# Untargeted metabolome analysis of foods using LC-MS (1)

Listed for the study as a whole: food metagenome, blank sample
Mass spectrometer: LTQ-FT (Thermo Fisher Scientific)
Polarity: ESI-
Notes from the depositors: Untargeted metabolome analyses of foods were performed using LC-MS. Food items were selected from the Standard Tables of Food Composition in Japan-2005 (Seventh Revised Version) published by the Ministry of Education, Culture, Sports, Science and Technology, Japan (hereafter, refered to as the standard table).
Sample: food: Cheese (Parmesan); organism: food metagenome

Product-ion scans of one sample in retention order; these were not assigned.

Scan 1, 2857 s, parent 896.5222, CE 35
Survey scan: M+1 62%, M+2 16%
379.270  25, 464.398  42, 489.487  189, 495.387  30, 496.498  46, 497.373  45, 502.438  25, 507.379  999, 555.469  20, 594.476  28, 599.506  293, 654.415  78, 698.609  42, 706.641  25, 750.222  68, 822.929  21, 852.696  74, 877.733  49, 878.582  117

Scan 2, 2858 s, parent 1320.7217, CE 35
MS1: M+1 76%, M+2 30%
661.581  189, 808.556  22, 904.433  36, 948.525  26, 1032.703  47, 1147.669  232, 1191.607  235, 1258.660  64, 1276.687  999, 1302.729  75

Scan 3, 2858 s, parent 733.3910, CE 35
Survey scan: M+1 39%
243.185  31, 244.122  42, 358.242  68, 374.223  24, 391.398  38, 392.316  84, 574.425  34, 600.396  999, 601.421  384, 618.346  317, 619.474  104

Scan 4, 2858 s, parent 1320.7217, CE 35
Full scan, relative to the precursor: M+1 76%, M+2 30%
661.500  196, 662.610  33, 808.543  24, 825.573  22, 904.471  43, 948.411  21, 1032.573  58, 1147.656  227, 1148.684  56, 1191.695  236, 1192.707  79, 1258.647  59, 1259.669  28, 1276.685  999, 1277.688  323, 1302.612  99, 1303.659  31

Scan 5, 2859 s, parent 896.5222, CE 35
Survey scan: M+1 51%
464.399  34, 489.410  192, 496.550  39, 497.463  21, 507.392  999, 599.355  294, 654.471  66, 698.543  50, 750.297  90, 798.110  27, 822.985  26, 832.121  21, 852.586  43, 877.709  25, 878.601  110

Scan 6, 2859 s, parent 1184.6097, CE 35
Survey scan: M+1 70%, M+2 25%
397.248  85, 438.356  131, 444.330  62, 495.379  134, 556.435  43, 574.440  131, 673.469  27, 739.595  26, 768.408  25, 786.484  999, 836.540  293, 883.562  269, 893.574  150, 1166.656  320, 1167.658  294

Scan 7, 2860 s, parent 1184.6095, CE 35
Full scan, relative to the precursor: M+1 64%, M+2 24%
397.304  62, 438.327  160, 443.661  22, 444.325  62, 495.455  161, 556.377  43, 574.394  146, 626.483  25, 739.401  25, 768.360  23, 769.526  28, 786.486  999, 818.536  26, 836.501  313, 883.444  354, 893.586  119, 1166.583  336, 1167.685  318

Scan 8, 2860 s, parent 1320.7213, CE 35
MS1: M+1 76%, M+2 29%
661.510  169, 808.781  22, 904.435  47, 1032.605  54, 1147.640  203, 1191.603  220, 1258.620  46, 1276.695  999, 1302.637  78

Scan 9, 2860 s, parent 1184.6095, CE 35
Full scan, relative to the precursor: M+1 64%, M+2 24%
397.309  52, 438.401  135, 439.531  22, 444.258  81, 495.405  141, 556.320  45, 574.394  144, 575.527  31, 768.420  33, 769.596  28, 786.535  999, 787.552  373, 836.518  236, 837.501  107, 883.471  360, 884.544  101, 893.511  139, 894.499  62, 1150.704  21, 1166.563  227, 1167.615  396, 1168.580  148

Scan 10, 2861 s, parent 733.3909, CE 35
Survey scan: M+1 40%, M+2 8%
243.151  26, 244.190  30, 358.202  53, 374.031  23, 391.292  33, 392.311  89, 574.446  26, 600.396  999, 601.429  402, 618.435  288, 619.441  98

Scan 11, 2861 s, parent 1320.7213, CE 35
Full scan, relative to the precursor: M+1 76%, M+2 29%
661.505  182, 662.565  30, 904.373  26, 1032.532  45, 1147.675  190, 1148.643  57, 1191.645  224, 1192.763  63, 1258.626  56, 1276.679  999, 1277.684  329, 1302.614  92, 1303.661  32

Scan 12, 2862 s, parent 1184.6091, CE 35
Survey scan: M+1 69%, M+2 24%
397.314  53, 438.384  152, 444.391  76, 495.489  147, 556.404  39, 574.491  126, 739.478  25, 768.468  38, 769.540  23, 786.496  999, 836.553  328, 866.542  23, 883.541  374, 893.569  153, 1149.405  29, 1166.590  306, 1167.599  317

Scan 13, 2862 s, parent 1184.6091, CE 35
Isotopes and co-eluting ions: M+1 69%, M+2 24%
397.287  66, 438.354  173, 439.467  30, 444.295  67, 495.422  156, 496.440  30, 556.542  36, 574.380  120, 575.489  29, 768.474  35, 769.524  44, 786.540  999, 787.545  351, 836.545  298, 837.623  115, 883.487  367, 884.558  141, 893.522  122, 894.560  63, 1166.654  300, 1167.620  431, 1168.665  168

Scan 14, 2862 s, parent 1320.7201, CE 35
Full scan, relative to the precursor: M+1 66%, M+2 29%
661.571  171, 808.484  24, 904.506  37, 1032.573  46, 1147.717  228, 1191.746  222, 1258.608  59, 1276.660  999, 1302.730  83

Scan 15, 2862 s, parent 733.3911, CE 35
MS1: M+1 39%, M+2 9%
243.044  27, 244.135  35, 358.179  49, 391.296  43, 392.344  93, 574.410  25, 600.385  999, 601.425  348, 618.391  315, 619.513  105

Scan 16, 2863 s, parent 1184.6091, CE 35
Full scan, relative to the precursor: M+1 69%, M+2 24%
438.398  133, 439.445  70, 444.349  59, 495.472  105, 496.441  86, 574.405  104, 575.396  87, 786.487  521, 787.488  999, 788.554  198, 836.538  122, 837.483  294, 838.468  83, 883.696  210, 884.486  387, 885.470  77, 893.624  53, 894.576  160, 895.549  46, 1167.642  408, 1168.601  469, 1169.603  127

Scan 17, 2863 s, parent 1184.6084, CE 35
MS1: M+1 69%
397.249  64, 438.386  152, 444.318  76, 495.434  163, 496.524  29, 556.409  43, 574.387  123, 575.477  36, 626.390  28, 768.361  32, 769.476  31, 786.460  999, 787.540  350, 836.534  266, 837.553  86, 883.468  376, 884.427  123, 893.523  138, 894.588  75, 1166.583  226, 1167.629  443, 1168.632  148

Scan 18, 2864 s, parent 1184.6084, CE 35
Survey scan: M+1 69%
397.328  54, 438.434  130, 439.415  94, 444.274  60, 495.395  108, 496.496  88, 574.442  102, 575.398  120, 786.618  535, 787.547  999, 788.630  215, 836.624  155, 837.585  328, 838.651  71, 883.497  207, 884.518  405, 885.587  85, 893.626  72, 894.560  151, 1167.563  388, 1168.585  548, 1169.689  138

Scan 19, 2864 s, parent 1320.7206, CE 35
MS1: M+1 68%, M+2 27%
661.523  169, 662.593  25, 904.458  38, 1032.537  47, 1147.661  200, 1148.733  51, 1191.670  238, 1192.765  45, 1258.605  56, 1276.702  999, 1277.687  248, 1302.601  91, 1303.577  29

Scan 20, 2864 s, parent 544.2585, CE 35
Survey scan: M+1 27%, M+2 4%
192.183  87, 203.106  280, 272.291  59, 316.281  258, 340.340  999, 369.295  55, 413.356  225, 415.331  159, 500.436  107

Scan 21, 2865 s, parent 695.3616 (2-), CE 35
339.261  124, 357.332  90, 436.215  37, 454.275  241, 455.258  39, 469.849  38, 582.407  77, 600.395  104, 631.035  71, 665.600  64, 674.659  197, 678.081  398, 679.052  40, 686.695  999, 687.521  40, 773.484  71, 790.424  113, 791.550  44, 918.497  460, 919.587  160, 936.589  134, 937.561  54

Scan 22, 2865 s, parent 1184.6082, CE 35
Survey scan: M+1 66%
397.226  59, 438.389  125, 439.443  97, 444.266  85, 495.394  139, 496.384  86, 574.384  105, 575.418  94, 786.533  457, 787.552  999, 788.524  199, 836.551  125, 837.523  317, 838.470  65, 883.695  209, 884.484  348, 885.510  86, 893.515  57, 894.539  155, 1167.625  370, 1168.578  487, 1169.580  121

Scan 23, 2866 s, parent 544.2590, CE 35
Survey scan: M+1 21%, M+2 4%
192.126  71, 203.147  246, 272.295  65, 296.296  23, 316.226  276, 340.216  999, 369.252  67, 413.380  226, 415.280  159, 500.422  135

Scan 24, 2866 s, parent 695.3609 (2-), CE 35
339.301  314, 357.340  180, 454.303  651, 455.340  99, 469.987  210, 582.240  173, 600.372  266, 631.159  115, 665.698  169, 674.639  500, 677.827  625, 678.586  367, 686.481  999, 687.104  728, 773.555  211, 790.504  230, 791.520  102, 901.466  78, 918.564  980, 919.555  379, 936.594  282, 937.583  95

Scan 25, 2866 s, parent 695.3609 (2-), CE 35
339.284  158, 357.280  117, 454.293  330, 455.324  57, 470.054  58, 582.433  75, 600.340  137, 631.182  65, 666.258  79, 674.633  260, 678.087  391, 679.134  85, 686.734  999, 687.509  191, 773.588  59, 790.488  132, 791.539  62, 918.552  440, 919.548  274, 920.523  47, 936.524  155, 937.664  64

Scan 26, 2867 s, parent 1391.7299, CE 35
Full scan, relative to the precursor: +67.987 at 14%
773.530  56, 790.626  87, 807.584  20, 876.572  28, 901.526  26, 918.508  468, 936.577  85, 1016.460  29, 1033.472  22, 1331.720  50, 1349.796  80, 1355.752  38, 1356.594  111, 1373.664  999, 1374.773  123

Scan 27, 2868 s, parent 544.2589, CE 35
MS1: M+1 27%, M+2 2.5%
192.027  79, 203.077  266, 316.233  303, 340.318  999, 369.341  68, 413.269  251, 415.236  195, 500.423  117

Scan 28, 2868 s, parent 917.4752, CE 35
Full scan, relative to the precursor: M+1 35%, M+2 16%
314.309  32, 358.199  49, 415.437  44, 487.328  35, 655.465  44, 673.496  119, 788.552  999, 855.567  39, 873.513  52, 899.504  182

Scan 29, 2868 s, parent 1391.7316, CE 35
693.423  28, 773.426  44, 790.467  112, 901.505  32, 918.594  509, 936.631  91, 998.474  20, 1016.552  47, 1262.733  23, 1331.761  53, 1349.671  70, 1355.780  57, 1356.680  136, 1373.118  119, 1373.744  999, 1374.613  169

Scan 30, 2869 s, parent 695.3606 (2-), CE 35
339.235  147, 357.382  95, 454.297  322, 455.280  47, 470.024  69, 582.298  82, 600.407  125, 613.085  56, 631.021  46, 665.668  87, 674.605  189, 676.569  46, 678.094  450, 686.644  999, 687.540  45, 773.482  94, 790.484  141, 791.526  46, 918.540  455, 919.602  203, 936.548  131, 937.592  67

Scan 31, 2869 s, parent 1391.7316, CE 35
773.600  43, 790.475  125, 807.510  24, 901.505  27, 918.533  509, 919.526  82, 936.535  86, 1015.605  20, 1016.487  39, 1033.762  28, 1262.716  33, 1331.686  42, 1349.665  74, 1355.598  33, 1356.645  114, 1357.795  28, 1373.651  999, 1374.648  370, 1375.677  29

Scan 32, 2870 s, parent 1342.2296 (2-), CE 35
1298.222  347, 1298.902  23, 1320.184  999, 1320.788  52

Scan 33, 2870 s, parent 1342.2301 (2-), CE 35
1298.517  353, 1320.415  999

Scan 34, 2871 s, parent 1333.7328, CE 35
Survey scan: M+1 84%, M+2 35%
545.456  68, 692.440  31, 845.555  46, 951.660  23, 1071.640  84, 1089.649  203, 1107.622  29, 1162.715  60, 1186.881  71, 1187.780  57, 1204.623  999, 1271.774  24, 1273.743  26, 1289.698  46, 1291.756  429, 1311.710  44, 1315.647  280, 1316.665  276

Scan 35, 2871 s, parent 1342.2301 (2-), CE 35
673.368  56, 979.154  63, 1255.319  53, 1273.268  97, 1277.544  110, 1298.105  188, 1309.924  39, 1313.929  58, 1319.730  469, 1320.483  150, 1323.709  95, 1324.316  43, 1704.136  49, 1858.605  126, 1880.309  86, 1925.357  43, 1952.327  52, 1964.484  128, 1990.074  475, 1991.404  77, 1992.934  66, 1999.533  999

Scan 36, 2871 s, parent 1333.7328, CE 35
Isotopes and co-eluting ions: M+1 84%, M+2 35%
545.429  81, 692.532  45, 1071.685  65, 1072.702  39, 1089.676  202, 1090.647  89, 1107.633  34, 1162.640  61, 1186.590  44, 1187.698  106, 1188.734  35, 1204.704  999, 1205.697  556, 1273.614  35, 1289.768  40, 1291.034  45, 1291.752  327, 1292.704  219, 1312.108  68, 1315.648  299, 1316.677  471, 1317.658  156

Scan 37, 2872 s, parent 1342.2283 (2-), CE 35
1298.303  338, 1320.241  999

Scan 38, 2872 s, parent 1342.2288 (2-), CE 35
1298.520  349, 1319.858  26, 1320.464  999

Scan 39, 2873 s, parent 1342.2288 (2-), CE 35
827.389  63, 944.713  65, 956.318  31, 1011.602  140, 1043.768  27, 1108.303  97, 1155.048  56, 1196.131  131, 1219.600  81, 1254.633  24, 1277.138  214, 1298.116  31, 1319.248  230, 1319.860  257, 1320.539  363, 1323.725  148, 1444.505  48, 1517.148  44, 1519.955  98, 1962.288  999, 1974.446  152

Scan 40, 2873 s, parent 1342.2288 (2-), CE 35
1298.908  367, 1320.818  999

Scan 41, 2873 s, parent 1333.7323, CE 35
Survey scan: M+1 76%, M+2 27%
545.554  55, 692.613  25, 804.559  24, 845.561  29, 942.561  25, 1071.670  63, 1089.626  211, 1107.610  34, 1162.779  93, 1186.697  37, 1187.724  80, 1204.657  999, 1271.782  31, 1273.756  24, 1289.752  36, 1291.224  28, 1291.835  341, 1298.822  26, 1311.712  34, 1315.679  309, 1316.681  284

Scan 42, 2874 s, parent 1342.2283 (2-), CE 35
1298.284  354, 1320.202  999, 1984.041  23

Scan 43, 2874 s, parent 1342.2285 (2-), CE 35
1298.536  394, 1319.869  33, 1320.473  999

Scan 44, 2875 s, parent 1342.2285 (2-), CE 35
808.752  59, 1147.679  94, 1194.647  69, 1212.617  163, 1238.103  122, 1247.243  34, 1254.926  260, 1255.801  262, 1259.733  79, 1276.590  287, 1298.348  499, 1300.977  62, 1310.744  272, 1312.115  40, 1320.013  999, 1323.758  331, 1349.523  133, 1651.702  51, 1784.615  58, 1922.317  54, 1923.552  41, 1992.191  384

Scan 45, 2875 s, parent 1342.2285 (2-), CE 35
1298.917  341, 1320.839  999

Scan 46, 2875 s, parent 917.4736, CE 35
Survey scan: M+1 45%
314.376  36, 358.263  54, 415.422  48, 447.412  28, 487.398  36, 655.554  80, 673.444  155, 770.591  42, 788.568  999, 855.452  69, 873.615  54, 899.542  233

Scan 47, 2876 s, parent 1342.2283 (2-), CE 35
1298.927  319, 1320.853  999

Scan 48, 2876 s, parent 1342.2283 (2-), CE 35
1299.421  312, 1321.286  999

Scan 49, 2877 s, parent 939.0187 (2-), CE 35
439.357  218, 653.936  130, 683.504  135, 729.061  109, 740.526  119, 767.157  203, 776.270  728, 784.791  999, 785.526  171, 793.839  892, 903.464  119, 918.024  423, 918.774  738, 930.545  248, 931.268  133, 1438.660  225, 1439.729  165, 1458.919  352, 1459.871  267, 1569.863  149, 1570.922  119, 1763.018  175

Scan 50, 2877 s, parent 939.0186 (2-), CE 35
439.385  363, 683.575  200, 729.204  114, 766.840  130, 767.609  237, 776.271  999, 784.563  577, 785.178  501, 793.791  983, 918.055  938, 918.672  655, 922.013  124, 930.850  219, 1095.709  144, 1438.683  365, 1439.696  179, 1458.859  424, 1459.880  365, 1569.832  177, 1570.910  127, 1761.835  247, 1762.864  197

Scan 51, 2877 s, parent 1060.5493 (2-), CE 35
559.491  78, 768.793  57, 844.825  31, 882.059  33, 882.702  40, 910.100  28, 922.099  368, 930.548  528, 931.187  245, 937.695  52, 939.145  66, 977.014  39, 985.465  217, 994.585  999, 995.311  161, 1004.037  23, 1039.691  39, 1043.167  67, 1365.810  35, 1765.395  120, 1934.885  29, 1987.784  66

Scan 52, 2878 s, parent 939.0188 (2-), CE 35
439.339  274, 653.915  173, 683.514  145, 719.004  128, 767.686  231, 775.999  518, 776.602  340, 784.611  477, 785.317  313, 793.764  999, 903.273  143, 918.064  836, 918.744  424, 930.669  166, 1095.556  126, 1438.670  305, 1439.759  168, 1458.783  498, 1459.837  200, 1569.856  170, 1761.814  175, 1762.861  112

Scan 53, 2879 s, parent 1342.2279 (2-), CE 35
1299.385  348, 1321.289  999

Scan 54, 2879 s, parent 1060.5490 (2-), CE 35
559.427  88, 882.311  183, 900.441  34, 901.294  22, 912.943  20, 922.135  318, 930.807  999, 937.771  80, 985.757  169, 986.631  27, 994.770  886, 1003.588  38, 1004.247  53, 1039.831  37, 1043.346  86, 1543.722  28, 1764.798  40

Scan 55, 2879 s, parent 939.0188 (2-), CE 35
439.368  225, 683.454  100, 766.925  90, 767.795  169, 772.802  100, 776.251  738, 777.046  139, 784.875  921, 785.692  212, 793.815  942, 903.901  99, 918.303  999, 919.079  245, 930.738  303, 1438.613  332, 1439.661  205, 1458.782  327, 1459.821  246, 1569.847  180, 1570.867  143, 1761.805  178, 1762.917  177

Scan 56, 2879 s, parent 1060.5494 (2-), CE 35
817.616  38, 882.138  40, 899.588  73, 918.860  35, 921.820  418, 922.767  40, 930.817  999, 937.701  155, 939.135  38, 971.748  29, 973.468  140, 985.700  150, 994.711  563, 1003.780  83, 1039.643  131, 1043.673  136, 1294.981  53, 1530.200  29, 1766.405  28, 1861.670  28, 1920.642  131, 1947.542  29

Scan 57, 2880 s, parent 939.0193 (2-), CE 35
439.379  224, 683.528  122, 766.906  114, 767.721  100, 776.253  762, 777.133  108, 784.969  999, 793.570  471, 794.188  511, 918.376  811, 919.173  224, 930.838  357, 1095.590  95, 1438.703  239, 1439.805  175, 1458.854  337, 1459.844  259, 1460.885  84, 1569.823  136, 1570.821  155, 1761.794  145, 1762.971  175

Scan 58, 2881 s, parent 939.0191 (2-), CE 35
439.422  230, 654.064  227, 683.517  162, 718.956  88, 740.567  109, 767.193  200, 776.155  723, 784.758  974, 793.563  447, 794.164  337, 903.388  104, 918.328  999, 930.551  160, 1095.579  157, 1438.720  241, 1439.711  169, 1458.927  366, 1459.849  236, 1569.960  129, 1570.865  90, 1761.724  137, 1762.856  100

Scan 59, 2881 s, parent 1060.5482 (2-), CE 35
559.376  101, 674.512  21, 758.117  21, 882.068  70, 882.673  48, 900.212  39, 921.791  203, 922.657  99, 930.763  999, 931.731  82, 937.672  60, 985.726  121, 994.735  912, 995.559  36, 1003.530  21, 1004.131  24, 1021.511  21, 1039.633  38, 1042.723  53, 1043.783  38, 1543.751  37, 1861.708  24

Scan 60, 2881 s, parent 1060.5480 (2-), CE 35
559.329  140, 825.602  94, 881.939  43, 882.674  80, 913.029  59, 918.739  44, 922.284  545, 930.692  999, 985.967  152, 987.413  38, 994.746  775, 1003.689  272, 1030.802  41, 1039.723  121, 1043.522  68, 1283.899  58, 1764.742  47, 1765.907  50, 1862.231  81, 1862.970  53, 1950.269  48, 1956.322  49

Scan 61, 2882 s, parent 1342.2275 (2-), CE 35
1299.254  282, 1299.864  58, 1321.265  999

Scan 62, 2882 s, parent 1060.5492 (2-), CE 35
559.464  98, 882.258  159, 900.896  24, 921.980  282, 922.762  89, 930.789  999, 931.638  52, 937.756  125, 985.812  161, 994.749  923, 995.538  27, 1003.970  94, 1039.798  56, 1043.225  85, 1543.954  28, 1764.923  41, 1765.989  25, 1862.265  24

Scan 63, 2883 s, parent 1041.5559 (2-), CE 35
532.629  128, 550.657  129, 555.294  153, 600.607  196, 605.568  273, 663.038  94, 773.469  827, 813.356  102, 817.691  240, 878.513  111, 914.574  629, 945.490  68, 1026.964  999, 1949.887  476
